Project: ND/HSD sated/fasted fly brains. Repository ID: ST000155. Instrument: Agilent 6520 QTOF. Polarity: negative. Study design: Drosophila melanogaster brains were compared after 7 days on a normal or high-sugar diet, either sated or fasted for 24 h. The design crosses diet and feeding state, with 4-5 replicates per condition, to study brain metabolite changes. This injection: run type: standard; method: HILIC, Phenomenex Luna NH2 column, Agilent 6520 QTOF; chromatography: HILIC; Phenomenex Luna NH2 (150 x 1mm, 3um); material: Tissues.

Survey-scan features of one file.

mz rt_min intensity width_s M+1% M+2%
156.948 32.16 1.1e3 6 - -
177.041 32.16 1.0e3 34 - -
261.061 32.16 6.1e2 13 - -
171.139 32.18 9.9e2 15 - -
294.889 32.20 1.0e3 7 - -
881.026 32.21 6.5e2 130 - -
366.891 32.23 7.4e2 8 - -
293.178 32.23 5.9e2 5 - -
116.963 32.23 5.8e2 21 - -
209.066 32.25 6.2e2 14 - -
249.024 32.26 1.2e3 8 - -
473.845 32.26 6.4e2 22 - -
150.938 32.28 6.3e2 11 - -
275.109 32.28 5.2e2 25 - -
456.832 32.30 7.5e2 24 - -
1016.987 32.30 6.1e2 89 - -
186.973 32.31 1.0e3 117 - -
214.913 32.31 9.6e2 17 - -
196.904 32.31 7.1e2 14 - -
337.899 32.33 9.6e2 20 - -
199.171 32.33 6.3e2 37 - -
194.904 32.35 1.0e3 17 - -
165.020 32.35 6.4e2 13 - -
253.023 32.38 9.4e2 6 - -
177.043 32.40 9.5e2 16 - -
233.043 32.40 5.1e2 9 - -
365.889 32.40 5.1e2 26 - -
435.080 32.41 7.2e2 11 - -
150.935 32.41 6.7e2 13 - -
139.008 32.41 5.2e2 28 - -
249.027 32.43 1.1e3 10 - -
272.881 32.43 6.0e2 16 - -
325.015 32.45 8.5e2 7 - -
261.058 32.46 8.2e2 55 - -
209.935 32.46 6.4e2 8 - -
212.909 32.46 6.0e2 6 - -
371.865 32.46 5.7e2 10 - -
430.834 32.48 1.0e3 72 - -
435.089 32.48 8.2e2 9 - -
968.998 32.48 7.0e2 36 - -
372.863 32.48 6.2e2 10 - -
110.977 32.50 5.2e2 8 - -
263.036 32.50 5.1e2 8 - -
338.896 32.51 6.1e2 12 - -
908.054 32.51 5.2e2 14 - -
253.023 32.56 7.3e2 7 - -
152.932 32.60 5.7e2 13 - -
234.924 32.61 1.3e3 9 - -
294.890 32.61 9.6e2 32 - -
534.812 32.61 8.2e2 17 - -
214.917 32.63 7.5e2 14 - -
199.170 32.63 6.7e2 26 - -
195.036 32.63 5.0e2 4 - -
194.908 32.65 8.0e2 7 - -
214.912 32.65 7.5e2 8 - -
272.881 32.65 6.5e2 40 - -
275.104 32.65 5.2e2 14 - -
177.041 32.66 1.1e3 5 - -
337.895 32.66 8.9e2 26 - -
339.033 32.66 6.1e2 38 - -
312.984 32.68 6.3e2 18 - -
256.237 32.70 5.6e2 18 - -
205.160 32.71 5.7e2 38 - -
354.856 32.75 6.6e2 31 - -
289.909 32.75 6.6e2 8 - -
338.898 32.75 6.3e2 21 - -
330.990 32.75 5.4e2 13 - -
249.022 32.76 1.2e3 11 - -
253.019 32.78 1.0e3 23 - -
120.038 32.80 9.8e2 68 - -
139.006 32.80 8.6e2 27 - -
353.857 32.80 5.8e2 57 - -
150.939 32.81 7.6e2 16 - -
476.842 32.81 6.4e2 57 - -
1010.029 32.81 5.1e2 15 - -
335.903 32.83 1.2e3 50 - -
534.808 32.83 9.5e2 22 - -
271.083 32.85 5.1e2 32 - -
177.042 32.86 1.2e3 37 - -
293.892 32.86 1.1e3 11 - -
414.867 32.86 5.9e2 10 - -
256.239 32.86 5.2e2 11 - -
958.971 32.88 1.1e3 25 - -
1062.018 32.88 5.3e2 31 - -
258.921 32.90 1.3e3 40 - -
337.899 32.90 8.4e2 15 - -
150.936 32.90 8.0e2 24 - -
114.926 32.90 6.9e2 35 - -
152.932 32.90 5.6e2 12 - -
129.092 32.90 5.4e2 16 - -
249.024 32.91 1.3e3 12 - -
1042.036 32.93 6.2e2 18 - -
208.073 32.95 1.3e3 8 - -
235.184 32.95 8.0e2 16 - -
473.842 32.95 5.3e2 19 - -
193.054 32.96 1.4e3 53 - -
209.934 32.98 7.8e2 28 - -
263.043 32.98 6.1e2 37 - -
395.867 33.00 6.7e2 49 - -
414.872 33.00 6.0e2 20 - -
